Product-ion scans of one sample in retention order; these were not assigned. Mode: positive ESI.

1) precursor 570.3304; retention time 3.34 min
pic 570.329 / 1000 | pic 365.133 / 80 | pic 361.171 / 82 | pic 330.144 / 72 | pic 329.135 / 337 | pic 325.170 / 72 | pic 324.156 / 80 | pic 323.155 / 189 | pic 319.149 / 92 | pic 301.140 / 387 | pic 283.129 / 75 | pic 267.164 / 534 | pic 250.123 / 83 | pic 249.117 / 497 | pic 219.105 / 147 | pic 189.094 / 79 | pic 181.054 / 87 | pic 167.077 / 91

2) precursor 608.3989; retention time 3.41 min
pic 608.399 / 43 | pic 592.373 / 37 | pic 591.370 / 96 | pic 365.144 / 126 | pic 268.167 / 126 | pic 267.163 / 1000 | pic 221.145 / 32 | pic 177.117 / 243 | pic 134.092 / 35 | pic 133.089 / 578 | pic 89.062 / 421 | pic 87.046 / 34

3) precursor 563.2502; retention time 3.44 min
pic 563.251 / 69 | pic 337.114 / 34 | pic 321.116 / 30 | pic 320.118 / 145 | pic 319.114 / 1000 | pic 302.107 / 55 | pic 301.103 / 377 | pic 263.086 / 241 | pic 247.100 / 111 | pic 245.076 / 123

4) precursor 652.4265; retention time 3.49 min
pic 635.400 / 31 | pic 339.119 / 36 | pic 338.115 / 164 | pic 337.113 / 1000 | pic 307.160 / 75 | pic 177.116 / 78 | pic 133.089 / 194 | pic 89.061 / 116

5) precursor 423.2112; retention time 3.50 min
pic 423.209 / 150 | pic 421.192 / 67 | pic 218.094 / 139 | pic 217.093 / 216 | pic 206.094 / 131 | pic 205.092 / 240 | pic 203.073 / 98 | pic 193.090 / 95 | pic 191.072 / 140 | pic 187.079 / 98 | pic 180.994 / 81 | pic 174.068 / 166 | pic 173.065 / 209 | pic 168.078 / 152 | pic 167.074 / 1000 | pic 161.065 / 68 | pic 145.067 / 92 | pic 107.053 / 58

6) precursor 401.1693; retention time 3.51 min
pic 383.170 / 195 | pic 351.133 / 70 | pic 337.165 / 72 | pic 330.118 / 131 | pic 315.095 / 232 | pic 271.106 / 82 | pic 263.087 / 101 | pic 249.099 / 101 | pic 247.105 / 151 | pic 245.077 / 111 | pic 229.098 / 186 | pic 217.091 / 322 | pic 212.103 / 134 | pic 211.099 / 1000 | pic 205.090 / 75 | pic 202.067 / 83 | pic 167.074 / 416 | pic 107.052 / 76

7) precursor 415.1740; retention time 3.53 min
pic 415.174 / 73 | pic 281.097 / 72 | pic 264.089 / 97 | pic 263.087 / 1000 | pic 246.079 / 88 | pic 245.075 / 906 | pic 227.065 / 305 | pic 217.092 / 32 | pic 209.053 / 64 | pic 205.091 / 48 | pic 189.048 / 41 | pic 173.064 / 43 | pic 171.036 / 32 | pic 167.074 / 31

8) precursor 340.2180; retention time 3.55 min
pic 338.200 / 50 | pic 338.117 / 136 | pic 267.163 / 77 | pic 235.152 / 51 | pic 181.053 / 185 | pic 165.096 / 48 | pic 164.081 / 50 | pic 163.080 / 1000 | pic 162.072 / 93 | pic 151.079 / 52 | pic 149.064 / 69 | pic 133.090 / 112 | pic 125.062 / 58 | pic 123.084 / 67 | pic 109.068 / 64 | pic 105.036 / 867 | pic 89.062 / 205 | pic 73.031 / 69

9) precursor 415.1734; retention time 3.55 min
pic 415.174 / 62 | pic 281.098 / 78 | pic 264.090 / 99 | pic 263.087 / 1000 | pic 246.080 / 105 | pic 245.076 / 940 | pic 228.069 / 39 | pic 227.064 / 315 | pic 209.053 / 79 | pic 189.049 / 38

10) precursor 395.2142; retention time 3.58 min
pic 395.214 / 1000 | pic 393.245 / 32 | pic 393.202 / 80 | pic 393.164 / 18 | pic 377.192 / 18 | pic 375.182 / 22 | pic 263.089 / 34 | pic 245.079 / 26 | pic 211.149 / 52 | pic 158.999 / 21 | pic 135.084 / 19

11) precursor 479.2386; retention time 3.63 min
pic 282.162 / 30 | pic 281.160 / 161 | pic 233.087 / 41 | pic 188.120 / 47 | pic 187.117 / 341 | pic 173.064 / 39 | pic 161.101 / 53 | pic 157.069 / 32 | pic 149.063 / 70 | pic 147.085 / 143 | pic 145.068 / 67 | pic 133.068 / 239 | pic 131.052 / 55 | pic 121.067 / 52 | pic 108.055 / 69 | pic 107.051 / 1000

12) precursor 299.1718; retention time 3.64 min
pic 249.154 / 125 | pic 237.096 / 137 | pic 231.099 / 105 | pic 215.027 / 96 | pic 209.125 / 234 | pic 191.110 / 83 | pic 147.084 / 124 | pic 135.082 / 143 | pic 133.067 / 181 | pic 127.079 / 115 | pic 125.064 / 127 | pic 123.083 / 76 | pic 121.067 / 88 | pic 111.085 / 93 | pic 107.052 / 1000 | pic 105.072 / 104 | pic 105.037 / 118 | pic 99.045 / 98

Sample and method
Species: Homo sapiens
Mass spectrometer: maXis
Study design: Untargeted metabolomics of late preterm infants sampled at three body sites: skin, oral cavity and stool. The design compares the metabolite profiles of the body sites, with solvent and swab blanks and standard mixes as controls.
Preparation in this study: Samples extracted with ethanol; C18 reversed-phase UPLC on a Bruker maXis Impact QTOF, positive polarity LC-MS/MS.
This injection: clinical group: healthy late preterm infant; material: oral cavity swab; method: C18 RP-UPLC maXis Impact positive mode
